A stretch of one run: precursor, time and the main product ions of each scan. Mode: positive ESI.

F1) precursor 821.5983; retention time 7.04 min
strong (>30%): 184.073 810.595
medium (5-30%): 185.077 811.597 649.513 773.505 808.584 680.565 786.605 787.598
weak (<5%): 734.575 809.563 125.000 580.537

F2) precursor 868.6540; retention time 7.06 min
strong (>30%): 810.599
medium (5-30%): 868.654 184.074

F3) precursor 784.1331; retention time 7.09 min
strong (>30%): 184.073
medium (5-30%): 782.560 760.577
weak (<5%): 781.555 185.076 758.558

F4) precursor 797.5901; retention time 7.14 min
strong (>30%): 184.073 786.599
medium (5-30%): 749.509 625.517 185.076 787.605

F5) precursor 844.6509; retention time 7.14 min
strong (>30%): 786.600
medium (5-30%): 844.649 184.073

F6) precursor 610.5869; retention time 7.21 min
strong (>30%): 610.587
medium (5-30%): 575.493 59.063 593.503 369.352
weak (<5%): 336.265 314.277 534.524 315.279 313.272 592.562 283.263 337.263 335.258 264.268 262.228 338.272 605.327

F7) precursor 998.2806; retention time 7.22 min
strong (>30%): 998.289
medium (5-30%): 371.101 355.070 429.089 445.120 963.240 503.108 341.018 281.050
weak (<5%): 519.135 266.998 415.035 297.083 223.065 741.178 519.153 295.101 221.081

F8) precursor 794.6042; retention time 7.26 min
strong (>30%): 794.599
medium (5-30%): 653.550 184.073

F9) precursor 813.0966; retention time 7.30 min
strong (>30%): 184.073
medium (5-30%): 185.076
weak (<5%): 124.999

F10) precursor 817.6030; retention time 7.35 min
strong (>30%): 759.635
medium (5-30%): 184.073 759.576 758.510

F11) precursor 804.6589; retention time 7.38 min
strong (>30%): 746.604
medium (5-30%): 184.072
weak (<5%): 580.538

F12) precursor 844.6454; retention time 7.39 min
strong (>30%): 786.602
medium (5-30%): 184.073 785.540
weak (<5%): 784.587

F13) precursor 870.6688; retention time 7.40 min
strong (>30%): 812.615
medium (5-30%): 184.073

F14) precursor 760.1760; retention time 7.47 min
strong (>30%): 184.073
medium (5-30%): 185.076

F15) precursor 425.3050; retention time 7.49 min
strong (>30%): 425.310
medium (5-30%): 416.307 264.266 162.946 239.150 240.150
weak (<5%): 262.250 222.020 118.917 89.062 395.771 374.382 321.199 404.825 404.306 149.024 262.260 104.105

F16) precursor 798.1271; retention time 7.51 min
strong (>30%): 184.073 784.579 788.615 762.599
medium (5-30%): 785.648 789.616 185.076 785.582 790.619 748.556 751.524 774.573 725.504 650.580
weak (<5%): 627.521 601.527 624.578 186.079

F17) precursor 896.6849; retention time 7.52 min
strong (>30%): 838.631
medium (5-30%): 184.072

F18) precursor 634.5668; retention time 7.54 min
strong (>30%): 313.274 617.514 599.503
medium (5-30%): 361.273 287.237 269.226 203.179

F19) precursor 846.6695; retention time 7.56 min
strong (>30%): 788.615
medium (5-30%): 184.073

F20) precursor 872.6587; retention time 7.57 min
strong (>30%): 872.650
medium (5-30%): 184.073 814.630
weak (<5%): 789.618 785.652 687.625 309.279

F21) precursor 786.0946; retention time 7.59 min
strong (>30%): 184.074
weak (<5%): 185.076

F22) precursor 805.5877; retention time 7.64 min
strong (>30%): 184.073 143.154
medium (5-30%): 747.607 799.669 788.615 789.617 800.675 746.603
weak (<5%): 622.494 746.484

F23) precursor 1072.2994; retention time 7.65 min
strong (>30%): 1072.304
medium (5-30%): 371.102 355.070 429.088 1037.272 445.118 503.107
weak (<5%): 281.051 341.021 519.138 415.038 810.606 1021.252 267.000 221.082 297.083 577.137 741.167

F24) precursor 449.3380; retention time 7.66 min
strong (>30%): 449.338 59.064 419.312
medium (5-30%): 162.954
weak (<5%): 419.339 419.803 366.169 348.191

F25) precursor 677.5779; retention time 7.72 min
strong (>30%): 677.580
medium (5-30%): 617.180 579.536 59.065
weak (<5%): 618.164 429.385 616.169

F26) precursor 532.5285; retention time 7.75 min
strong (>30%): 515.412 329.215 143.016
medium (5-30%): 532.529 151.098
weak (<5%): 347.228 115.021 515.352 89.009 515.473 161.027

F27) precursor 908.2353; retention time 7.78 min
strong (>30%): 908.239
medium (5-30%): 371.103 355.071 445.120 429.085 341.016
weak (<5%): 281.051 297.081 850.661 503.106 519.134 266.992 223.064 849.658 810.584 877.077 415.032

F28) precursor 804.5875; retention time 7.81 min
strong (>30%): 804.581
medium (5-30%): 385.274 746.608 420.325 184.073
weak (<5%): 663.573 745.479 621.485 413.269 761.539 414.272 795.638 786.597 185.076 799.682 787.604 508.280 800.670

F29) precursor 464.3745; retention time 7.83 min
strong (>30%): 74.098 464.378
medium (5-30%): 342.014 447.343 429.372 88.111 207.032 413.812 171.141 149.026
weak (<5%): 431.099 225.153

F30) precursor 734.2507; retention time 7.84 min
strong (>30%): 616.174
medium (5-30%): 674.227 184.072 734.245

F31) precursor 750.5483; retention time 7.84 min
strong (>30%): 750.559
medium (5-30%): 609.578 88.114
weak (<5%): 733.505 733.596 733.628 608.554 609.538 561.445 617.192 607.590 277.221 439.382 387.292 733.559 715.566 259.203 185.075

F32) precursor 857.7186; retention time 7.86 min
strong (>30%): 799.668
medium (5-30%): 857.718 184.073 386.275 385.273
weak (<5%): 473.359 716.603 472.350

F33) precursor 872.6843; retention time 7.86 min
strong (>30%): 814.685
medium (5-30%): 184.073 813.685

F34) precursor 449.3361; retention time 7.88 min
strong (>30%): 449.339 59.063 419.312
medium (5-30%): 348.188 410.812
weak (<5%): 391.242

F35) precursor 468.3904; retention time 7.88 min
strong (>30%): 468.387 283.176 451.360
medium (5-30%): 133.085 89.060 451.452 177.116
weak (<5%): 239.153

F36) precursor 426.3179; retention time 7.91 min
strong (>30%): 426.319
medium (5-30%): 417.314 162.946 264.269 222.019
weak (<5%): 184.071 285.190 125.001 136.931 396.817 366.185 86.101 405.824 391.361 118.917 294.203 409.356 322.165

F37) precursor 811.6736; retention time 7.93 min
strong (>30%): 184.072 809.645 793.673 752.580 787.662
medium (5-30%): 631.621 628.593 750.576 264.269 776.588 751.580 627.587 613.603 630.622 265.269 626.586
weak (<5%): 788.671 185.077

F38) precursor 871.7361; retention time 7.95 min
strong (>30%): 813.684
medium (5-30%): 184.073 871.736

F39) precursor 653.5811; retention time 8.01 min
strong (>30%): 59.063 594.581 576.570 577.557
medium (5-30%): 603.523 355.286 576.500 381.307 636.382 356.291 379.278 548.468 408.318 236.238 635.588 355.275 407.315
weak (<5%): 339.298

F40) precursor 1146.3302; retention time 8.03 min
strong (>30%): 1146.319
medium (5-30%): 835.664 371.102 355.068 1111.283 429.088 445.119 836.664
weak (<5%): 503.105 281.051 341.021 809.651 519.135 837.673 810.660 577.133 836.142 777.591

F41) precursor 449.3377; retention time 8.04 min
strong (>30%): 449.337 59.064
medium (5-30%): 419.293 419.335

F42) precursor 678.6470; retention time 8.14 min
strong (>30%): 678.642
medium (5-30%): 405.306 563.527 602.575 601.515 59.063 580.533 573.477 369.350 661.555 618.191 381.305
weak (<5%): 618.154 407.308 383.320 617.163 559.552 381.293

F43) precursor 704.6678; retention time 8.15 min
strong (>30%): 704.662 184.072
medium (5-30%): 185.075 370.357 59.062 369.365 628.596 369.345
weak (<5%): 686.573 336.229 336.216 317.226

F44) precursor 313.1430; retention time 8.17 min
strong (>30%): 149.024 91.054 313.147
medium (5-30%): 205.085 212.102
weak (<5%): 296.209 65.041

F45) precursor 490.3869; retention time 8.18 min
strong (>30%): 490.389 100.114
medium (5-30%): 391.279
weak (<5%): 149.022 178.122 83.087

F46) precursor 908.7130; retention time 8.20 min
strong (>30%): 850.671
medium (5-30%): 908.718 823.670 184.074

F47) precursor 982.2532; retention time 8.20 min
strong (>30%): 982.256
medium (5-30%): 371.101 355.071 445.117 429.090
weak (<5%): 341.019 281.048 519.142 297.081 266.993 836.661 223.061 585.521 415.039 299.063 503.100 964.728 282.272

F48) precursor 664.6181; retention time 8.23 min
strong (>30%): 629.548 341.306 363.290 647.558
medium (5-30%): 646.611 289.253 271.242 628.605 264.269
weak (<5%): 339.290 345.279

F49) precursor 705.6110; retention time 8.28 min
strong (>30%): 184.074 59.065
medium (5-30%): 590.554 369.351 185.074 186.087

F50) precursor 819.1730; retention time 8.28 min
strong (>30%): 813.687 814.688 801.675 184.073 802.685 819.173 765.593
medium (5-30%): 761.587 776.591 764.584 777.589 652.599 760.593 653.606 815.694 185.075 640.596 802.561

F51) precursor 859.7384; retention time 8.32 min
strong (>30%): 801.680
medium (5-30%): 859.731 184.072

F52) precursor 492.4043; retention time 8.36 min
strong (>30%): 102.128 492.405 475.298
medium (5-30%): 363.174 419.236 307.108 251.051 101.111
weak (<5%): 100.113 88.112

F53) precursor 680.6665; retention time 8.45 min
strong (>30%): 680.663
medium (5-30%): 59.063 663.449
weak (<5%): 607.390 575.507 381.302 604.605 383.316 495.264 551.331 409.328 407.314 463.375 519.442 264.270 670.614 435.346 604.583

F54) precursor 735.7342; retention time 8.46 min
strong (>30%): 735.733
medium (5-30%): 630.618 88.113 648.628
weak (<5%): 264.267 612.609 184.072 604.603

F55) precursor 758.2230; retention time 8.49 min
strong (>30%): 758.219
medium (5-30%): 281.051 503.105 429.086 341.017 355.068
weak (<5%): 415.035 221.084 184.073 326.964 147.065 207.032 295.099 266.997 741.193

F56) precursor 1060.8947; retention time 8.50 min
strong (>30%): 670.609
medium (5-30%): 1060.887 837.672 413.260 1043.824
weak (<5%): 838.679 372.099 374.088

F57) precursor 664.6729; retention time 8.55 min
strong (>30%): 664.671
medium (5-30%): 629.542 646.631 59.063 647.674 608.388 646.569 647.549 606.607 363.283 279.275
weak (<5%): 565.557 496.266 552.332 495.255 647.434 282.273 629.634

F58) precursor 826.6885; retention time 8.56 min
strong (>30%): 815.697 808.699 184.073
medium (5-30%): 778.608 646.649 654.618 816.696 264.267
weak (<5%): 628.628 767.604

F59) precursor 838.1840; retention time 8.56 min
strong (>30%): 778.605 779.608 654.614 655.616 838.180

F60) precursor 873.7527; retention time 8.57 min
strong (>30%): 815.697
medium (5-30%): 873.744 184.073

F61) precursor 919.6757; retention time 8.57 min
strong (>30%): 919.685 837.676
medium (5-30%): 778.606 654.616
weak (<5%): 838.690 859.584 184.072 888.652 916.642

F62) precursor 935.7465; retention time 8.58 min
strong (>30%): 877.685
medium (5-30%): 837.681 184.069

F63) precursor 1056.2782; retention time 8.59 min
strong (>30%): 1056.270
medium (5-30%): 371.100 355.069 445.119 429.090
weak (<5%): 341.017 519.135 281.052 503.103 297.086 223.060 595.135 838.668

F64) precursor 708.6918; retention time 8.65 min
strong (>30%): 708.699
medium (5-30%): 59.063
weak (<5%): 466.393 645.645 386.347 88.119 367.328 465.404 385.359 369.343 368.336 368.351 203.184 189.176 369.334 59.068 387.362 663.465

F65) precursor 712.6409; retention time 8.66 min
strong (>30%): 369.355 74.099 649.634 677.592 677.576 625.636
medium (5-30%): 88.115 668.649 631.647 619.622 695.595 295.227 88.106
weak (<5%): 383.380

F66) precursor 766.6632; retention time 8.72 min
strong (>30%): 766.669
medium (5-30%): 88.113
weak (<5%): 184.073 749.495

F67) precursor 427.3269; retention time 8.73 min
strong (>30%): 427.326
medium (5-30%): 418.323 264.267 162.947 185.116
weak (<5%): 340.220 165.091 418.304 101.104 406.797 95.088 89.115 355.891 344.148

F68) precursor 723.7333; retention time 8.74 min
strong (>30%): 370.357 723.726 369.351 59.064
medium (5-30%): 88.113 618.622 688.588 636.619 608.558 706.494 706.530 664.473 606.608 706.588 624.621 371.367
weak (<5%): 355.190 688.670

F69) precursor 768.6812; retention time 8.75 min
strong (>30%): 768.674
medium (5-30%): 467.375 495.402 579.534 88.113
weak (<5%): 184.073 627.536 653.531 89.117 709.502 751.556 155.108

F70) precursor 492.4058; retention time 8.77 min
strong (>30%): 102.129 492.406
medium (5-30%): 475.291 363.171 419.235 307.109 101.109 251.047
weak (<5%): 100.115 410.437 391.282 88.112 149.023 475.122 307.126

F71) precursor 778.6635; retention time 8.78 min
strong (>30%): 778.662 743.619
medium (5-30%): 473.327 88.112 221.048
weak (<5%): 761.643 761.614 725.611 760.638 100.113 461.294 237.040 743.755 491.337 579.530 193.016 519.427 725.633

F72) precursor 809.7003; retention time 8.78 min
strong (>30%): 750.576 626.585
medium (5-30%): 184.073 626.523 750.512 780.546 310.313 385.275
weak (<5%): 59.063 766.586

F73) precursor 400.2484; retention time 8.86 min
strong (>30%): 88.114 400.247 383.281
medium (5-30%): 121.067 300.159 271.145
weak (<5%): 383.200 74.098 88.071 177.112 299.164 271.156

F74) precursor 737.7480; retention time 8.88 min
strong (>30%): 737.748 632.633 88.114
medium (5-30%): 650.646 264.268
weak (<5%): 614.622

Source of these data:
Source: Homo sapiens
Sample: method: positive mode; material: postmortem serum; clinical group: Sudden Infant Death Syndrome
Project: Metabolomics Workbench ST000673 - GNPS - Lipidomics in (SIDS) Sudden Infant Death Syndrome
